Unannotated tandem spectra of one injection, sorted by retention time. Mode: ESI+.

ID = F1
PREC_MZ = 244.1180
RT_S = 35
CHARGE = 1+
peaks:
• 70.0655|1.000
• 84.0446|0.230
• 85.0284|0.119
• 86.0966|0.109
• 140.0708|0.119
• 142.0865|0.646
• 147.0764|0.292
• 168.0660|0.369
• 226.1076|0.418
• 244.1164|0.635

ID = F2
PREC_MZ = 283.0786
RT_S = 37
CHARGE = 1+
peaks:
• 70.0655|0.077
• 84.9599|0.062
• 120.0811|0.082
• 136.0761|0.083
• 173.8666|0.053
• 213.8644|0.060
• 255.0404|0.104
• 265.1229|0.055
• 265.1531|0.077
• 283.0793|1.000

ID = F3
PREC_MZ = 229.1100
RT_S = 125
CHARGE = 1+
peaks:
• 70.0656|0.545
• 84.9599|0.741
• 110.0714|1.000

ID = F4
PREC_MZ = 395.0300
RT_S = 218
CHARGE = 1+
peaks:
• 349.0272|0.062
• 367.0389|0.863
• 370.0270|0.058
• 385.0500|1.000

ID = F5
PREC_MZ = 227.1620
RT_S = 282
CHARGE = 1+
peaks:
• 67.0545|0.075
• 69.0703|0.082
• 81.0701|0.109
• 83.0859|0.111
• 93.0703|0.081
• 95.0857|0.159
• 97.1012|0.156
• 109.1013|0.147
• 137.0604|0.078
• 227.1618|1.000

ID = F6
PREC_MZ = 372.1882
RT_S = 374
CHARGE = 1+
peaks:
• 56.9653|0.581
• 283.1954|0.080
• 349.1713|0.514
• 367.1825|1.000

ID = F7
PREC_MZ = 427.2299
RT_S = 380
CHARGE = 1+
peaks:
• 56.9653|0.934
• 70.9421|0.052
• 143.9719|0.060
• 381.1995|1.000
• 399.2086|0.409

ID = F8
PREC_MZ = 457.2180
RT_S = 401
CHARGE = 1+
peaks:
• 113.9638|1.000
• 131.9739|0.321
• 155.0705|0.099
• 172.0696|0.098
• 195.9354|0.097
• 311.2033|0.178
• 329.2127|0.119
• 411.1861|0.542
• 429.1982|0.320
• 434.2045|0.111

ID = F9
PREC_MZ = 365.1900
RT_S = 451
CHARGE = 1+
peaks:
• 57.0705|0.047
• 75.0235|0.049
• 87.0481|0.044
• 279.1027|0.119
• 281.1203|0.258
• 283.1347|0.063
• 299.1302|0.100
• 301.1456|1.000
• 319.1562|0.714
• 342.1746|0.054

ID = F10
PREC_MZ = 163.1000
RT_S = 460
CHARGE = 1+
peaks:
• 71.9295|0.036
• 71.9405|0.029
• 72.9375|0.298
• 90.9478|0.125
• 112.9668|0.036
• 113.9638|1.000
• 122.0714|0.027
• 131.9743|0.429
• 154.9902|0.036
• 163.0978|0.369

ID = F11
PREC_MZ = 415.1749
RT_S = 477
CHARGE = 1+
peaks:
• 75.9265|0.052
• 83.0494|0.118
• 107.0492|1.000
• 119.0858|0.203
• 415.1738|0.095

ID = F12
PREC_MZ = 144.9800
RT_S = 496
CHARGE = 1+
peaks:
• 62.9295|0.176
• 103.9556|0.119
• 121.9663|1.000
• 144.9822|0.052

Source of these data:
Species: Homo sapiens
MS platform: Q Exactive
Study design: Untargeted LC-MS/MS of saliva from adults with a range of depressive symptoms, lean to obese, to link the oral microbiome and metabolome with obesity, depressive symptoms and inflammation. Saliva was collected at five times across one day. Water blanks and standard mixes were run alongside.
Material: saliva
Time: 10:00 h
Extract: 80% methanol
Dataset: SEED - Saliva Dataset
Tags: saliva, human, SEED
